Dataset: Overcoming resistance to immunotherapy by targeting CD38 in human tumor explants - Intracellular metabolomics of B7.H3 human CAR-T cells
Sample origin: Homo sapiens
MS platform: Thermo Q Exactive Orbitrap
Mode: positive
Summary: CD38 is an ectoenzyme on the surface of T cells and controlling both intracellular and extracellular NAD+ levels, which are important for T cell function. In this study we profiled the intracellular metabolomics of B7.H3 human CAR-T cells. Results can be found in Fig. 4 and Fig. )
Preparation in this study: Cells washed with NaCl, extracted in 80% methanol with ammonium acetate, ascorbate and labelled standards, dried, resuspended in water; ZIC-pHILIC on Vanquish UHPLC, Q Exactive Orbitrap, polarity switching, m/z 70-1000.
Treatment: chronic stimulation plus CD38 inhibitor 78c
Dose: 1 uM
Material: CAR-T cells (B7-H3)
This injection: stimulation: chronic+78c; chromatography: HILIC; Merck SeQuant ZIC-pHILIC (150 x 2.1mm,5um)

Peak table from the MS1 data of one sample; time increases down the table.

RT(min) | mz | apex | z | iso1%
8.87 | 261.605 | 4.8e5 | - | -
8.87 | 113.035 | 4.5e5 | - | -
8.87 | 312.120 | 3.6e5 | - | -
8.87 | 166.085 | 2.7e5 | - | -
8.87 | 84.064 | 2.7e5 | - | -
8.89 | 262.103 | 2.3e6 | 2 | 20
8.89 | 255.109 | 1.9e6 | - | -
8.89 | 446.160 | 1.7e6 | - | -
8.89 | 135.096 | 1.5e6 | - | -
8.89 | 414.065 | 1.3e6 | - | -
8.89 | 117.076 | 1.1e6 | - | -
8.89 | 86.096 | 7.6e5 | - | -
8.89 | 412.118 | 7.5e5 | - | -
8.89 | 536.119 | 6.9e5 | - | -
8.89 | 447.052 | 6.8e5 | - | -
8.89 | 114.055 | 6.1e5 | - | -
8.89 | 305.085 | 6.0e5 | - | -
8.89 | 384.066 | 5.6e5 | - | -
8.89 | 240.100 | 5.2e5 | - | -
8.89 | 102.071 | 5.0e5 | - | -
8.89 | 155.082 | 4.8e5 | - | -
8.89 | 157.074 | 4.5e5 | - | -
8.89 | 225.099 | 4.4e5 | - | -
8.89 | 445.164 | 4.0e5 | - | -
8.89 | 120.095 | 4.0e5 | - | -
8.89 | 120.045 | 3.2e5 | - | -
8.89 | 71.072 | 2.7e5 | - | -
8.91 | 114.066 | 1.5e6 | - | -
8.91 | 109.076 | 1.4e6 | - | -
8.91 | 118.066 | 1.1e6 | - | -
8.91 | 133.074 | 1.1e6 | - | -
8.91 | 296.065 | 8.5e5 | - | -
8.91 | 111.056 | 6.6e5 | - | -
8.91 | 175.073 | 6.3e5 | - | -
8.91 | 165.081 | 6.2e5 | - | -
8.91 | 126.103 | 3.9e5 | - | -
8.91 | 221.019 | 2.9e5 | - | -
8.91 | 166.027 | 2.4e5 | - | -
8.91 | 230.186 | 2.4e5 | - | -
8.93 | 515.214 | 6.5e5 | - | -
8.93 | 186.160 | 6.1e5 | - | -
8.93 | 318.078 | 5.9e5 | - | -
8.93 | 198.088 | 5.5e5 | - | -
8.93 | 211.119 | 4.1e5 | - | -
8.94 | 294.109 | 7.2e5 | - | -
8.94 | 132.082 | 6.8e5 | - | -
8.94 | 290.135 | 4.5e5 | - | -
8.94 | 116.107 | 2.7e5 | - | -
8.96 | 123.040 | 6.4e5 | - | -
8.96 | 255.059 | 5.1e5 | - | -
8.96 | 431.148 | 4.6e5 | - | -
8.96 | 105.104 | 4.5e5 | - | -
8.98 | 86.060 | 1.6e6 | - | -
8.98 | 296.098 | 1.3e6 | - | -
8.98 | 129.102 | 4.6e5 | - | -
8.98 | 287.059 | 2.7e5 | - | -
9.00 | 288.056 | 1.0e6 | - | -
9.00 | 237.108 | 8.8e5 | - | -
9.00 | 399.049 | 7.5e5 | - | -
9.00 | 367.039 | 6.2e5 | - | -
9.00 | 358.115 | 6.2e5 | - | -
9.00 | 256.104 | 4.9e5 | - | -
9.00 | 258.080 | 4.7e5 | - | -
9.00 | 226.993 | 4.3e5 | - | -
9.00 | 363.071 | 3.9e5 | - | -
9.00 | 292.014 | 3.5e5 | - | -
9.00 | 242.285 | 3.0e5 | - | -
9.00 | 304.114 | 3.0e5 | - | -
9.02 | 211.019 | 2.3e6 | - | -
9.02 | 217.082 | 7.8e5 | - | -
9.02 | 385.053 | 4.4e5 | - | -
9.02 | 182.085 | 3.5e5 | - | -
9.02 | 274.056 | 3.5e5 | - | -
9.02 | 495.137 | 3.3e5 | - | -
9.02 | 290.269 | 3.2e5 | - | -
9.04 | 345.057 | 1.5e6 | 1 | 20
9.04 | 212.104 | 1.0e6 | - | -
9.04 | 293.011 | 9.4e5 | - | -
9.04 | 303.082 | 6.2e5 | - | -
9.04 | 172.108 | 5.3e5 | - | -
9.04 | 217.130 | 3.8e5 | - | -
9.04 | 291.119 | 3.6e5 | - | -
9.04 | 189.087 | 3.1e5 | - | -
9.04 | 273.108 | 2.9e5 | - | -
9.04 | 366.033 | 2.4e5 | - | -
9.06 | 430.110 | 1.6e6 | - | -
9.06 | 358.125 | 6.2e5 | - | -
9.06 | 222.097 | 5.8e5 | - | -
9.06 | 100.112 | 5.5e5 | - | -
9.06 | 141.066 | 5.1e5 | - | -
9.06 | 280.102 | 5.0e5 | - | -
9.06 | 386.120 | 4.6e5 | - | -
9.06 | 279.159 | 3.3e5 | - | -
9.06 | 200.056 | 3.2e5 | - | -
9.06 | 229.130 | 2.8e5 | - | -
9.06 | 340.115 | 2.7e5 | - | -
9.06 | 301.067 | 2.6e5 | - | -
9.06 | 370.988 | 2.4e5 | - | -
9.06 | 186.088 | 2.4e5 | - | -
9.06 | 208.082 | 2.4e5 | - | -
9.08 | 277.103 | 2.2e6 | 1 | 17
9.08 | 190.108 | 1.6e6 | 1 | 10
9.08 | 247.093 | 1.5e6 | 1 | 15
9.08 | 273.120 | 1.1e6 | - | -
9.08 | 258.061 | 9.5e5 | - | -
9.08 | 119.045 | 8.8e5 | - | -
9.08 | 176.092 | 6.1e5 | - | -
9.08 | 404.130 | 4.6e5 | - | -
9.08 | 314.993 | 4.0e5 | - | -
9.08 | 244.082 | 3.6e5 | - | -
9.08 | 154.057 | 3.1e5 | - | -
9.08 | 178.123 | 3.1e5 | - | -
9.08 | 260.076 | 2.9e5 | - | -
9.08 | 189.037 | 2.5e5 | - | -
9.10 | 130.050 | 1.0e6 | - | -
9.10 | 349.115 | 9.8e5 | 1 | 23
9.10 | 194.103 | 4.8e5 | - | -
9.10 | 165.082 | 4.7e5 | - | -
9.10 | 357.141 | 3.7e5 | - | -
9.10 | 346.125 | 2.7e5 | - | -
9.10 | 179.082 | 2.6e5 | - | -
9.10 | 262.092 | 2.6e5 | - | -
9.10 | 146.082 | 2.4e5 | - | -
9.12 | 155.045 | 1.3e6 | - | -
9.12 | 188.103 | 7.2e5 | - | -
9.12 | 218.114 | 2.7e5 | - | -
9.14 | 323.095 | 2.0e6 | - | -
9.14 | 201.135 | 1.1e6 | 1 | 10
9.14 | 435.159 | 6.8e5 | - | -
9.14 | 165.096 | 4.6e5 | - | -
9.14 | 214.033 | 3.9e5 | - | -
9.14 | 261.121 | 3.3e5 | - | -
9.14 | 385.136 | 2.6e5 | - | -
9.16 | 181.097 | 6.1e5 | - | -
9.16 | 215.104 | 5.0e5 | - | -
9.18 | 345.077 | 5.1e5 | - | -
9.18 | 223.072 | 3.0e5 | - | -
9.19 | 170.058 | 1.5e6 | - | -
9.19 | 214.119 | 1.4e6 | 1 | 10
9.19 | 286.151 | 5.1e5 | - | -
9.19 | 147.069 | 3.3e5 | - | -
9.19 | 130.044 | 3.0e5 | - | -
9.19 | 233.113 | 3.0e5 | - | -
9.21 | 229.119 | 4.0e5 | - | -
9.23 | 265.112 | 1.1e6 | - | -
9.23 | 173.056 | 9.3e5 | - | -
9.23 | 136.062 | 5.5e5 | - | -
9.25 | 147.070 | 9.7e5 | - | -
9.25 | 147.082 | 7.3e5 | - | -
9.25 | 140.082 | 5.3e5 | - | -
9.25 | 122.072 | 4.8e5 | - | -
9.25 | 147.085 | 4.1e5 | - | -
9.25 | 157.061 | 3.0e5 | - | -
9.25 | 151.048 | 2.9e5 | - | -
9.27 | 110.027 | 1.5e6 | - | -
9.27 | 130.045 | 9.1e5 | - | -
9.27 | 130.054 | 7.9e5 | - | -
9.27 | 130.057 | 4.0e5 | - | -
9.27 | 249.095 | 3.9e5 | - | -
9.27 | 191.041 | 3.6e5 | - | -
9.27 | 147.029 | 2.7e5 | - | -
9.27 | 225.054 | 2.6e5 | - | -
9.29 | 86.097 | 1.6e6 | - | -
9.29 | 228.098 | 1.5e6 | - | -
9.29 | 169.059 | 1.4e6 | - | -
9.29 | 198.088 | 4.6e5 | - | -
9.29 | 686.099 | 2.9e5 | - | -
9.31 | 101.071 | 1.6e6 | - | -
9.31 | 209.077 | 9.3e5 | - | -
9.31 | 131.047 | 4.0e5 | - | -
9.31 | 542.070 | 3.2e5 | - | -
9.33 | 332.562 | 1.4e6 | 2 | 22
9.33 | 148.074 | 1.0e6 | - | -
9.33 | 153.066 | 8.7e5 | - | -
9.33 | 353.082 | 8.2e5 | - | -
9.33 | 232.082 | 5.8e5 | - | -
9.33 | 250.106 | 3.9e5 | - | -
9.33 | 216.063 | 3.0e5 | - | -
9.35 | 216.098 | 4.6e5 | - | -
9.35 | 118.066 | 3.2e5 | - | -
9.35 | 168.113 | 3.0e5 | - | -
9.35 | 202.119 | 2.4e5 | - | -
9.37 | 169.986 | 1.3e6 | - | -
9.37 | 90.092 | 4.9e5 | - | -
9.37 | 315.154 | 4.3e5 | - | -
9.39 | 148.004 | 1.2e6 | - | -
9.39 | 147.072 | 5.6e5 | - | -
9.39 | 368.109 | 3.2e5 | - | -
9.39 | 85.029 | 2.5e5 | - | -
9.41 | 251.037 | 4.5e5 | - | -
9.41 | 398.034 | 3.6e5 | - | -
9.41 | 343.124 | 3.3e5 | - | -
9.43 | 295.114 | 1.3e6 | 1 | 11
9.43 | 139.087 | 1.1e6 | 1 | 8
9.43 | 259.093 | 7.8e5 | - | -
9.43 | 167.049 | 7.7e5 | - | -
9.43 | 325.113 | 6.6e5 | - | -
9.43 | 145.050 | 4.6e5 | - | -
9.43 | 548.128 | 3.2e5 | - | -
9.43 | 143.049 | 2.4e5 | - | -
